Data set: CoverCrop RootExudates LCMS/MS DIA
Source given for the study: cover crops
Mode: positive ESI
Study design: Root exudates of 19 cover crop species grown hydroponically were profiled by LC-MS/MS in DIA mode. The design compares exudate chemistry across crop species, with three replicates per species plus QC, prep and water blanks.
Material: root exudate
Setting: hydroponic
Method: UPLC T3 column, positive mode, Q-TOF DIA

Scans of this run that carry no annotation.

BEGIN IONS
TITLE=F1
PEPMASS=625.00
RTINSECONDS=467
77.039 33
79.055 20
81.070 26
84.960 88
91.054 42
93.070 20
95.086 31
105.034 26
105.070 21
107.086 23
109.102 19
119.086 18
121.101 19
133.098 18
149.024 29
194.155 24
201.048 32
207.066 46
265.108 45
277.180 18
279.095 34
288.270 27
300.270 100
301.273 19
302.287 20
302.305 51
312.270 76
314.286 35
323.149 36
329.137 74
333.205 35
335.221 69
391.246 21
423.202 40
431.261 44
617.186 54
END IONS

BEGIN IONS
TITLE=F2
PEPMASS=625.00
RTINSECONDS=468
84.960 28
91.055 27
105.034 23
107.086 18
115.055 20
123.082 18
128.062 19
129.069 20
149.024 40
155.085 20
194.154 24
201.047 38
207.065 54
258.280 18
265.108 52
277.175 23
279.095 43
288.269 29
298.254 19
300.269 100
301.273 20
302.303 23
312.269 77
314.284 40
323.148 36
329.137 98
333.204 40
335.221 58
387.158 20
391.247 20
399.199 22
423.200 52
431.261 32
569.200 20
609.160 24
617.184 61
END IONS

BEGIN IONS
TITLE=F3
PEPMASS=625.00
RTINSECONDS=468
77.039 12
84.960 21
91.054 18
105.034 22
128.062 15
129.070 16
149.023 34
155.086 20
194.154 15
201.047 26
207.066 39
215.092 14
258.280 17
265.108 42
279.094 25
288.269 20
298.254 13
300.269 67
301.273 13
302.288 19
312.269 54
314.284 26
323.147 27
329.136 100
330.140 16
333.204 24
335.219 38
387.157 15
391.245 14
399.200 16
423.199 40
539.210 16
557.272 18
569.198 17
609.159 27
617.184 39
END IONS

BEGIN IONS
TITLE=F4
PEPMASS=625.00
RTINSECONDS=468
84.960 16
91.054 16
105.034 22
115.055 13
128.062 13
129.069 15
149.024 35
155.085 19
201.047 21
207.066 42
215.091 12
258.280 13
265.108 37
279.093 21
288.270 15
298.254 10
300.269 54
302.285 15
312.269 42
314.285 21
323.148 20
329.137 100
330.141 17
333.203 20
335.220 27
387.158 14
391.246 17
399.199 16
413.126 11
423.199 31
453.116 11
539.212 25
557.273 38
569.192 19
609.159 35
617.184 28
END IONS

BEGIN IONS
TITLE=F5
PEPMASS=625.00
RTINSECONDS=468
84.960 17
91.055 16
105.034 20
128.062 13
129.070 14
149.024 44
155.084 16
201.047 22
207.066 54
215.091 13
229.048 13
265.108 41
279.094 21
281.100 13
288.269 14
300.269 54
302.285 15
312.269 40
314.284 22
323.148 17
329.137 100
330.140 18
333.203 22
335.219 21
387.160 14
391.245 26
399.199 17
413.124 14
423.199 23
453.117 13
539.211 46
557.272 88
558.275 27
569.196 19
609.158 42
617.185 23
END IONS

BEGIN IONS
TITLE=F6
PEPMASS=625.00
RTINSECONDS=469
84.960 9
91.055 9
105.034 10
149.024 31
155.085 10
201.047 15
207.066 39
215.093 10
229.048 11
265.108 25
279.094 12
281.101 9
288.269 8
300.269 29
302.285 9
312.270 22
314.285 12
329.137 51
330.141 9
333.204 12
335.220 9
367.138 8
391.246 21
399.200 9
413.124 9
423.201 8
453.116 9
539.211 36
540.215 9
557.273 100
558.276 29
569.197 14
579.256 11
601.133 9
609.158 28
617.185 10
END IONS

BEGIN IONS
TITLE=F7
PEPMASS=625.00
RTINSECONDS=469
84.960 6
91.054 7
105.034 6
149.024 27
201.047 10
207.066 33
215.092 7
229.047 10
265.108 19
279.095 9
281.101 7
289.115 7
295.132 6
300.269 21
302.284 8
312.270 16
314.285 10
329.137 25
333.204 10
335.219 6
367.138 7
391.245 21
399.200 5
413.124 8
453.117 7
539.211 29
540.215 7
557.273 100
558.276 28
559.277 7
569.196 9
579.255 9
601.132 10
609.158 19
610.163 5
617.184 5
END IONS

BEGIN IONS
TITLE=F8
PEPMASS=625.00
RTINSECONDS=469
84.960 5
91.055 6
149.024 24
201.047 8
207.066 32
215.092 7
229.048 11
265.108 17
275.201 4
279.095 8
281.102 6
288.270 5
289.115 10
295.132 8
300.269 16
302.286 10
312.270 14
314.285 10
329.137 14
333.205 9
335.220 4
355.083 5
367.138 4
391.245 19
413.124 7
453.116 8
539.211 23
540.214 5
557.273 100
558.276 29
559.280 6
569.195 9
579.255 9
601.132 11
609.158 17
617.188 5
END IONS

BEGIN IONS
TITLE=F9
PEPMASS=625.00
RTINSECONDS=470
84.960 7
91.055 7
149.024 28
201.047 11
207.065 36
215.092 8
229.048 12
265.108 22
279.094 10
281.101 5
288.269 6
289.115 19
295.131 14
300.270 21
302.285 13
312.269 19
314.284 13
329.137 9
333.204 11
335.221 5
355.082 6
391.245 19
413.124 11
453.116 10
539.210 19
557.272 100
558.276 29
559.275 7
567.276 7
569.197 10
577.351 5
579.256 8
601.133 14
609.159 20
610.162 5
617.186 5
END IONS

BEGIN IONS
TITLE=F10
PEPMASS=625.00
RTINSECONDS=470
84.960 10
91.054 10
105.070 7
119.086 7
123.081 8
149.024 35
201.047 16
207.066 46
215.092 12
229.048 14
265.108 32
279.094 15
288.270 9
289.115 30
295.132 24
300.269 30
302.285 21
312.269 25
314.284 20
333.203 16
335.219 9
355.081 7
367.208 7
391.245 23
413.125 14
453.116 12
479.154 7
539.211 16
557.273 100
558.276 28
567.276 12
569.198 11
579.254 8
601.131 16
609.158 30
610.162 8
END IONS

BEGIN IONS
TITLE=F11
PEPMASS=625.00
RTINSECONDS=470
84.960 17
91.055 16
105.071 12
119.086 11
123.081 12
149.023 48
201.047 24
207.065 63
215.092 18
229.048 18
265.108 50
279.094 25
288.269 16
289.115 57
295.132 44
300.269 48
302.285 38
312.269 43
314.284 34
333.204 28
335.221 15
355.083 11
367.210 11
391.245 23
413.125 20
453.117 17
475.285 16
557.273 100
558.276 27
563.378 12
567.275 23
569.196 15
577.353 14
601.133 20
609.158 56
610.163 16
END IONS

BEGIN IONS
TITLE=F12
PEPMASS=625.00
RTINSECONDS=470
84.960 26
91.055 26
119.087 18
123.081 18
149.023 65
201.047 44
207.065 88
215.093 29
229.048 24
265.107 71
273.141 17
279.094 43
288.270 23
289.115 81
295.132 62
300.269 72
302.285 52
312.269 65
314.285 57
319.188 20
333.203 42
335.220 22
351.215 18
391.244 29
413.124 26
453.116 22
475.287 44
479.150 18
557.273 100
558.276 29
563.373 25
567.275 34
569.200 18
597.327 25
609.158 98
610.164 26
END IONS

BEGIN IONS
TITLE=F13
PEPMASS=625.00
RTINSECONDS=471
84.960 20
91.054 18
119.086 14
123.081 16
149.024 54
201.047 34
207.066 71
215.092 20
229.048 18
265.108 55
279.094 33
288.269 18
289.115 60
295.132 48
300.269 55
302.285 39
312.270 50
314.285 49
319.189 15
324.270 15
329.136 23
333.203 39
335.220 20
391.245 29
413.123 18
475.287 52
479.154 16
521.310 17
557.273 81
558.277 21
563.376 21
567.278 23
569.199 16
597.327 25
609.158 100
610.163 28
END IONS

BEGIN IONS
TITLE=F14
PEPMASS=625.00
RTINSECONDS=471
84.960 19
91.055 14
119.087 13
123.081 11
128.062 12
149.024 43
155.086 12
201.047 27
207.066 63
215.092 16
229.048 21
265.107 38
279.094 26
288.270 17
289.116 40
295.132 34
300.269 44
302.285 31
312.269 36
314.285 39
319.188 13
329.137 34
333.203 31
335.220 13
391.246 30
413.124 17
475.288 51
479.154 12
557.273 85
558.278 26
563.376 18
567.275 15
569.196 17
597.326 18
609.159 100
610.161 24
END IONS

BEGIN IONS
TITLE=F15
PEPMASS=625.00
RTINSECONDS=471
84.960 15
91.054 13
115.054 9
119.086 10
121.029 10
128.062 11
129.070 10
149.024 38
155.086 12
201.047 26
207.066 55
215.092 11
229.047 21
265.108 31
279.094 25
288.269 12
289.115 29
295.133 24
300.269 37
302.285 31
312.269 32
314.284 32
329.137 42
333.203 28
335.219 12
391.246 28
413.124 16
475.287 41
479.152 10
557.272 87
558.279 27
563.375 18
569.199 11
597.324 12
609.159 100
610.162 30
END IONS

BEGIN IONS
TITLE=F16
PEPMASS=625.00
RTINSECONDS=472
77.039 11
84.960 12
91.055 12
115.055 11
121.029 11
129.069 11
149.024 35
155.086 15
159.045 10
201.047 17
207.066 50
215.093 10
229.048 20
265.108 26
279.095 18
288.270 8
289.115 21
295.132 20
300.269 31
302.286 28
312.269 29
314.285 28
329.137 54
330.139 8
333.202 24
335.220 11
391.247 24
413.124 17
475.287 28
479.153 9
557.273 72
558.277 18
563.376 20
569.197 12
609.159 100
610.161 29
END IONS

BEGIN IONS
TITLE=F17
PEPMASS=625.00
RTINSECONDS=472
77.039 10
84.960 13
91.055 11
115.054 10
121.029 9
128.062 11
129.069 10
149.024 31
153.070 10
155.085 15
159.045 10
201.047 16
207.065 43
229.048 20
265.108 22
279.095 17
288.269 8
289.116 15
295.132 15
300.269 30
302.285 29
312.269 26
314.285 27
329.136 56
330.140 9
333.204 21
335.221 11
391.245 18
413.124 18
475.286 17
557.273 55
558.278 15
563.376 22
569.198 10
609.158 100
610.162 29
END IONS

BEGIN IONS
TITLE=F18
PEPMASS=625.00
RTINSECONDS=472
77.039 9
84.960 12
91.055 11
115.055 10
121.029 8
128.062 9
129.070 9
149.024 27
155.085 14
159.045 9
201.047 15
207.066 40
229.048 23
265.107 21
279.094 14
288.270 9
289.115 13
295.131 12
300.269 30
302.285 25
312.269 27
314.284 29
329.136 55
330.142 9
333.204 23
335.220 10
391.246 12
413.123 19
475.285 9
557.272 33
558.278 10
563.376 28
569.196 12
601.298 10
609.158 100
610.162 30
END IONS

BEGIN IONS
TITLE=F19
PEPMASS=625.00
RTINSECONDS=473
77.039 9
84.960 10
91.054 9
105.071 7
115.055 8
128.063 8
129.070 8
149.024 22
155.085 10
201.047 14
207.065 34
229.047 21
265.107 20
279.094 16
288.270 8
289.115 10
295.133 9
300.269 26
302.285 21
312.269 23
314.284 27
323.148 8
329.136 40
333.204 19
335.220 8
391.246 9
399.202 7
409.184 12
413.124 17
557.273 17
563.376 29
564.380 7
569.195 12
601.299 12
609.158 100
610.161 28
END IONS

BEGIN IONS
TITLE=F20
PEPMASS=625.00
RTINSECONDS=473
77.039 6
84.960 10
91.055 8
105.071 6
119.085 6
149.023 18
155.086 7
201.047 12
207.066 31
229.047 19
265.108 16
279.095 11
288.269 7
289.115 7
294.220 6
295.134 6
300.269 22
302.284 14
312.269 18
314.285 24
323.148 9
326.285 6
329.137 24
333.203 16
335.220 8
391.245 6
409.184 27
413.123 16
557.272 8
563.376 34
564.378 8
569.195 12
601.300 10
609.158 100
610.162 28
611.165 6
END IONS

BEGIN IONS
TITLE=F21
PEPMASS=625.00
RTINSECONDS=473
84.960 8
91.055 6
119.086 5
149.024 16
201.048 11
203.107 6
207.065 30
229.047 18
265.108 13
279.094 9
288.269 5
289.116 5
295.135 5
300.269 18
302.285 11
312.269 16
314.284 20
323.148 7
324.270 5
326.285 5
329.137 14
333.204 13
335.219 8
355.082 5
391.245 5
401.174 6
409.184 50
410.187 10
413.124 15
563.376 38
564.380 9
569.197 12
601.297 7
609.158 100
610.161 30
611.165 6
END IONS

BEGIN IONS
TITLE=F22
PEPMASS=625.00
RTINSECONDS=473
84.960 7
91.054 6
119.085 5
123.081 5
149.024 15
175.114 5
201.047 9
203.107 8
207.066 28
215.091 5
229.048 18
263.130 6
265.107 11
279.094 9
288.270 5
294.221 5
300.269 16
302.285 9
312.269 13
314.284 19
323.147 5
326.284 5
329.138 6
333.204 11
335.219 7
377.228 5
401.173 9
409.183 80
410.186 15
413.123 14
563.376 40
564.381 11
569.198 11
609.158 100
610.162 30
611.165 6
END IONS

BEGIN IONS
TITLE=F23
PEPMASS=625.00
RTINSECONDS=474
84.960 6
91.055 5
105.071 4
119.086 5
123.081 4
149.023 13
175.113 5
201.047 10
203.107 10
207.066 25
215.092 4
229.048 16
263.128 6
265.108 10
279.094 8
300.269 13
302.284 7
312.270 13
314.285 19
323.148 4
326.284 4
331.187 4
333.204 7
335.220 7
401.173 10
409.183 100
410.187 19
413.124 13
489.304 5
563.376 41
564.380 10
569.199 10
601.296 4
609.158 90
610.162 27
611.166 5
END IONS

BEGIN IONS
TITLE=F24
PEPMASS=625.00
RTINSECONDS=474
84.960 5
91.054 4
105.071 4
119.086 4
149.024 10
175.112 5
201.048 8
203.107 9
207.066 19
229.047 14
235.135 4
263.129 6
265.108 8
279.094 7
300.269 11
302.285 4
312.269 9
314.285 16
326.286 3
331.134 4
331.189 4
333.204 6
335.220 6
401.173 10
409.183 100
410.187 20
411.190 4
413.124 11
489.304 5
563.376 38
564.380 10
569.200 10
601.300 4
609.159 71
610.162 21
611.166 4
END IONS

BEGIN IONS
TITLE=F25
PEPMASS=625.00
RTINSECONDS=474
84.960 5
91.054 4
105.071 3
119.086 4
123.081 3
149.023 9
175.113 5
201.047 6
203.107 9
207.066 18
229.048 12
263.128 6
265.107 7
279.095 6
300.269 10
302.284 5
312.269 9
314.285 14
326.284 4
331.131 3
331.188 4
333.204 5
335.219 6
401.173 9
409.183 100
410.186 20
413.123 10
489.303 6
519.311 4
563.376 43
564.381 12
569.198 10
601.299 5
609.158 65
610.162 20
611.165 4
END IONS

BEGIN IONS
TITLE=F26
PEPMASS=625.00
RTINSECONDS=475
84.960 6
91.055 4
119.087 4
123.081 4
149.024 10
175.113 5
201.047 7
203.107 9
207.066 20
229.047 13
235.133 4
263.129 6
265.109 8
279.095 7
300.270 12
302.285 6
312.269 10
314.284 15
326.285 4
331.132 5
331.187 5
333.204 6
335.219 8
349.197 4
401.174 8
409.183 100
410.187 18
413.124 10
489.303 8
519.314 7
563.376 56
564.380 16
569.199 10
601.299 5
609.158 64
610.162 19
END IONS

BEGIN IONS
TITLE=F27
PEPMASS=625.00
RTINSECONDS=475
77.039 7
79.055 5
81.070 5
84.960 20
91.055 9
95.086 7
105.070 5
109.102 6
119.086 5
149.024 10
201.047 8
203.106 9
207.066 22
229.048 14
263.129 6
265.108 9
279.096 10
300.270 14
302.285 7
312.269 11
314.285 19
331.190 6
333.203 6
335.220 9
401.173 6
409.184 100
410.188 20
413.126 9
489.306 11
519.316 11
563.378 77
564.381 19
569.201 13
601.304 6
609.160 68
610.164 18
END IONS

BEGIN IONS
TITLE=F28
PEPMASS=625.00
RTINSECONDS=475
77.039 6
79.055 5
81.070 6
84.960 20
91.054 8
95.087 8
105.071 6
107.086 5
109.102 6
117.091 6
119.086 6
121.102 6
123.082 5
149.024 10
201.047 7
207.066 21
229.048 11
265.108 9
279.095 10
300.270 11
302.286 10
312.270 10
314.285 21
321.204 5
333.205 6
335.220 9
409.184 56
410.189 10
413.124 7
489.304 17
519.314 12
563.379 100
564.382 25
569.201 9
609.160 53
610.164 13
END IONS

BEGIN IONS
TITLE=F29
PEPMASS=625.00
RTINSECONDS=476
84.960 6
91.054 5
105.070 4
119.086 5
123.081 4
149.024 9
201.047 8
203.108 6
207.065 16
229.047 9
263.128 4
265.108 7
279.094 8
300.268 10
302.285 11
312.269 8
314.285 21
315.289 4
321.205 5
326.284 4
331.187 6
333.166 4
333.204 6
335.220 8
409.184 53
410.187 11
413.124 5
489.303 19
490.307 4
519.313 10
563.376 100
564.380 27
565.382 5
569.198 9
609.158 43
610.161 12
END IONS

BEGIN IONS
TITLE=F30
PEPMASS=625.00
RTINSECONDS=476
84.960 5
91.055 4
105.070 4
119.086 4
149.023 7
175.114 6
201.047 7
203.107 8
207.065 13
229.047 7
242.155 5
263.129 5
265.109 7
279.095 7
300.269 9
302.285 13
312.270 8
314.284 19
315.289 4
321.205 4
331.188 4
333.168 5
333.205 4
335.219 7
409.184 69
410.187 13
413.124 5
489.303 21
490.307 5
519.311 6
563.376 100
564.380 28
565.382 5
569.199 6
609.158 32
610.160 9
END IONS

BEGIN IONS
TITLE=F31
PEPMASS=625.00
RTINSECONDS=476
84.960 5
91.054 4
105.070 4
119.086 5
147.117 4
149.024 7
175.112 5
201.047 7
203.107 10
207.066 11
229.047 5
235.134 4
242.154 8
263.129 6
265.107 5
279.093 5
300.269 9
302.284 14
312.269 7
314.284 19
315.289 4
321.204 4
331.189 4
333.167 5
335.219 6
409.183 90
410.186 17
489.302 21
490.306 4
563.376 100
564.379 27
565.382 5
569.200 4
607.404 4
609.157 22
610.162 6
END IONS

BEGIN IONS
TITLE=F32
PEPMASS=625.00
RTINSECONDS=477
84.960 4
91.054 4
105.070 4
119.086 4
147.118 4
149.024 5
175.112 6
201.047 6
203.107 12
207.066 9
229.048 4
235.133 4
242.155 8
263.129 7
265.108 5
279.094 6
300.269 7
302.284 12
312.269 7
314.284 16
326.285 4
333.167 3
333.204 3
335.220 5
409.184 100
410.188 20
411.192 4
489.304 24
490.308 5
563.377 97
564.380 28
565.382 5
569.201 3
607.403 4
609.157 15
610.163 4
END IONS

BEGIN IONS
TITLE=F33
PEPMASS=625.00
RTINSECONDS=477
84.960 4
91.054 4
105.070 4
119.086 5
147.117 3
149.024 5
175.113 7
201.047 6
203.107 12
207.066 8
210.087 3
229.048 4
235.134 4
242.155 7
263.129 7
265.108 5
279.094 6
300.269 6
302.284 10
312.269 6
314.284 14
315.289 3
326.283 3
333.206 3
335.219 6
409.183 98
410.187 19
411.194 6
489.303 25
490.306 5
563.377 100
564.380 28
565.381 5
569.201 3
607.401 5
609.158 10
END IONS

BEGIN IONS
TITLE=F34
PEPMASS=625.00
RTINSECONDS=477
84.960 4
91.055 4
105.070 4
119.086 4
147.117 3
149.024 5
175.113 5
201.047 4
203.107 9
207.066 8
229.048 3
235.135 4
242.154 5
263.128 6
265.108 4
279.094 5
300.269 6
302.285 8
312.269 6
314.284 11
326.286 4
333.204 4
335.219 6
409.183 83
410.187 16
411.197 9
489.303 26
490.308 6
563.376 100
564.379 27
565.382 5
607.403 5
609.158 5
END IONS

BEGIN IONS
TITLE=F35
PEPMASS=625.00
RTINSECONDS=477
84.960 4
91.055 4
105.070 4
119.085 4
149.024 7
175.113 3
201.047 5
203.107 7
207.066 10
229.048 4
242.155 4
263.128 4
265.108 4
270.316 4
279.094 5
300.269 6
302.285 6
312.269 5
314.284 13
326.285 3
333.204 3
335.219 8
401.174 4
409.184 62
410.187 12
411.198 19
412.201 4
489.304 28
490.307 6
563.376 100
564.380 28
565.383 5
601.133 7
607.402 6
END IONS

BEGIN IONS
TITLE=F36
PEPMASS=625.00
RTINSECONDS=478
84.960 4
91.055 3
117.092 3
119.086 3
149.024 10
201.047 5
203.107 4
207.065 13
229.048 7
265.109 4
265.144 3
270.315 5
279.094 4
300.269 5
302.284 5
312.269 6
314.284 11
326.285 4
333.204 4
335.218 9
401.173 5
409.183 40
410.187 8
411.198 40
412.203 9
413.124 4
489.304 30
490.307 7
563.376 100
564.380 27
565.381 5
601.131 15
602.135 4
607.401 7
END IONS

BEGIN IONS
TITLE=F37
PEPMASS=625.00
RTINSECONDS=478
84.960 4
91.055 4
119.086 4
149.024 14
177.128 5
201.047 5
205.122 6
207.065 17
229.047 9
265.107 3
265.144 6
270.316 4
279.095 5
300.269 6
302.285 5
312.269 5
314.284 11
317.209 3
326.284 3
331.191 3
333.204 4
335.219 10
401.173 5
409.184 22
410.187 4
411.199 79
412.202 16
413.124 5
489.304 30
490.307 7
563.376 100
564.379 27
565.381 6
601.131 24
602.135 8
607.402 8
END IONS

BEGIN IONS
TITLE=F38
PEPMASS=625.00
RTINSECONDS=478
119.085 3
149.023 14
177.127 6
201.047 4
205.122 8
207.066 16
229.048 10
265.144 7
279.094 4
300.269 4
302.284 4
312.269 4
314.284 8
331.193 3
333.204 3
335.219 8
355.081 3
401.174 4
409.184 10
411.199 100
412.202 20
413.124 5
413.205 3
489.304 24
490.308 5
563.376 74
564.379 21
565.381 4
601.132 28
602.135 8
607.402 7
623.113 3
END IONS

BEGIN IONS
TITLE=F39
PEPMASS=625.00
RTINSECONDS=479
149.024 12
177.128 6
205.122 8
207.066 15
229.047 9
265.145 7
314.285 5
335.220 5
409.185 5
411.200 100
411.405 3
412.203 20
413.124 5
413.206 3
489.304 17
490.308 4
563.376 51
564.380 14
601.132 26
602.135 8
607.403 5
END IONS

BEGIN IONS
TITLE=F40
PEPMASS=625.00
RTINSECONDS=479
149.024 12
177.127 6
205.122 8
207.065 14
229.047 9
265.144 7
314.284 5
335.219 4
409.183 3
411.199 100
411.404 3
412.202 20
413.123 5
413.205 3
437.193 3
489.303 14
490.307 3
563.376 41
564.379 12
601.131 30
602.135 9
607.402 5
623.113 3
END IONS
